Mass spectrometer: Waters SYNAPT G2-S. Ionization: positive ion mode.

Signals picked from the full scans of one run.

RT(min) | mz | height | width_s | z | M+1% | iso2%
0.11 | 584.474 | 1.8e3 | 10 | - | - | -
0.14 | 753.467 | 1.9e3 | 8 | - | - | -
0.14 | 745.545 | 1.8e3 | 12 | - | - | -
0.14 | 901.758 | 1.7e3 | 13 | - | - | -
0.14 | 788.479 | 1.7e3 | 13 | - | - | -
0.14 | 421.183 | 1.5e3 | 13 | - | - | -
0.14 | 413.267 | 1.2e3 | 9 | - | - | -
0.16 | 958.678 | 1.9e3 | 10 | - | - | -
0.16 | 1000.695 | 1.5e3 | 8 | - | - | -
0.16 | 750.526 | 1.3e3 | 5 | - | - | -
0.17 | 832.668 | 3.2e3 | 12 | 1 | 50 | -
0.17 | 677.461 | 2.7e3 | 6 | - | - | -
0.17 | 621.397 | 2.4e3 | 14 | - | - | -
0.17 | 781.257 | 1.5e3 | 5 | - | - | -
0.17 | 628.497 | 1.4e3 | 13 | - | - | -
0.19 | 332.501 | 1.8e3 | 9 | - | - | -
0.19 | 476.305 | 1.2e3 | 9 | - | - | -
0.21 | 696.437 | 1.7e3 | 8 | - | - | -
0.21 | 534.347 | 1.6e3 | 8 | - | - | -
0.23 | 747.544 | 2.8e3 | 7 | - | - | -
0.23 | 707.488 | 2.0e3 | 11 | - | - | -
0.23 | 1076.307 | 2.0e3 | 8 | - | - | -
0.23 | 665.430 | 1.5e3 | 9 | - | - | -
0.23 | 900.747 | 1.4e3 | 10 | - | - | -
0.23 | 921.719 | 1.4e3 | 9 | - | - | -
0.23 | 840.651 | 1.3e3 | 11 | - | - | -
0.23 | 649.316 | 1.2e3 | 11 | - | - | -
0.24 | 868.685 | 2.0e3 | 13 | - | - | -
0.24 | 860.688 | 1.7e3 | 8 | - | - | -
0.24 | 837.769 | 1.6e3 | 8 | - | - | -
0.24 | 969.824 | 1.4e3 | 5 | - | - | -
0.24 | 941.786 | 1.4e3 | 9 | - | - | -
0.26 | 752.661 | 2.0e3 | 8 | - | - | -
0.26 | 589.407 | 1.8e3 | 9 | - | - | -
0.26 | 755.242 | 1.5e3 | 5 | - | - | -
0.26 | 637.968 | 1.5e3 | 12 | - | - | -
0.26 | 374.655 | 1.4e3 | 13 | - | - | -
0.26 | 869.557 | 1.3e3 | 7 | - | - | -
0.26 | 490.321 | 1.3e3 | 14 | - | - | -
0.28 | 761.575 | 2.3e3 | 12 | - | - | -
0.28 | 400.377 | 1.9e3 | 14 | - | - | -
0.28 | 943.699 | 1.8e3 | 9 | - | - | -
0.28 | 927.769 | 1.7e3 | 14 | - | - | -
0.28 | 446.294 | 1.4e3 | 8 | - | - | -
0.28 | 366.409 | 1.4e3 | 8 | - | - | -
0.28 | 219.183 | 1.2e3 | 10 | - | - | -
0.29 | 804.652 | 2.5e3 | 6 | - | - | -
0.29 | 467.222 | 1.6e3 | 5 | - | - | -
0.29 | 932.861 | 1.3e3 | 11 | - | - | -
0.31 | 884.716 | 2.4e3 | 11 | - | - | -
0.41 | 809.735 | 5.8e3 | 8 | - | - | -
0.44 | 505.208 | 3.1e3 | 4 | - | - | -
0.46 | 885.720 | 5.9e3 | 5 | - | - | -
0.46 | 925.758 | 5.2e3 | 5 | - | - | -
0.46 | 164.128 | 4.9e3 | 6 | - | - | -
0.46 | 943.700 | 4.5e3 | 11 | - | - | -
0.46 | 921.720 | 3.3e3 | 5 | - | - | -
0.46 | 393.151 | 2.6e3 | 4 | - | - | -
0.48 | 827.644 | 6.5e3 | 11 | - | - | -
0.48 | 268.003 | 5.9e3 | 18 | - | - | -
0.48 | 983.839 | 5.3e3 | 4 | - | - | -
0.48 | 997.851 | 5.3e3 | 4 | - | - | -
0.48 | 955.804 | 5.0e3 | 4 | - | - | -
0.48 | 895.709 | 4.1e3 | 8 | - | - | -
0.48 | 485.301 | 3.8e3 | 8 | - | - | -
0.48 | 881.695 | 3.6e3 | 8 | - | - | -
0.48 | 884.714 | 3.2e3 | 4 | - | - | -
0.48 | 567.326 | 2.9e3 | 12 | - | - | -
0.48 | 538.163 | 2.9e3 | 10 | - | - | -
0.49 | 749.519 | 5.1e3 | 7 | - | - | -
0.49 | 999.685 | 4.2e3 | 19 | - | - | -
0.49 | 963.473 | 4.1e3 | 4 | - | - | -
0.49 | 260.961 | 3.6e3 | 7 | - | - | -
0.49 | 655.379 | 2.7e3 | 18 | - | - | -
0.49 | 177.007 | 2.6e3 | 9 | - | - | -
0.49 | 1151.243 | 2.5e3 | 4 | - | - | -
0.51 | 830.667 | 6.3e3 | 9 | - | - | -
0.51 | 403.109 | 6.1e3 | 18 | - | - | -
0.51 | 230.007 | 5.9e3 | 5 | - | - | -
0.51 | 927.185 | 5.7e3 | 8 | - | - | -
0.51 | 869.441 | 5.7e3 | 6 | 1 | 51 | -
0.51 | 913.467 | 5.5e3 | 6 | 1 | 61 | -
0.51 | 413.265 | 5.4e3 | 8 | - | - | -
0.51 | 854.167 | 5.2e3 | 8 | - | - | -
0.51 | 112.991 | 5.1e3 | 17 | - | - | -
0.51 | 855.165 | 5.0e3 | 6 | - | - | -
0.51 | 693.058 | 5.0e3 | 13 | - | - | -
0.51 | 1001.203 | 4.5e3 | 6 | 1 | 96 | 88
0.51 | 897.581 | 4.5e3 | 7 | - | - | -
0.51 | 881.595 | 4.4e3 | 7 | - | - | -
0.51 | 677.459 | 4.2e3 | 14 | - | - | -
0.51 | 233.033 | 3.9e3 | 8 | - | - | -
0.51 | 753.471 | 3.8e3 | 7 | - | - | -
0.51 | 1081.259 | 3.8e3 | 16 | 1 | 67 | -
0.51 | 781.390 | 3.6e3 | 7 | - | - | -
0.51 | 1077.221 | 3.5e3 | 9 | - | - | -
0.51 | 417.125 | 3.4e3 | 20 | - | - | -
0.51 | 1017.531 | 3.4e3 | 8 | - | - | -
0.51 | 463.264 | 3.3e3 | 11 | - | - | -
0.51 | 360.107 | 3.3e3 | 5 | - | - | -
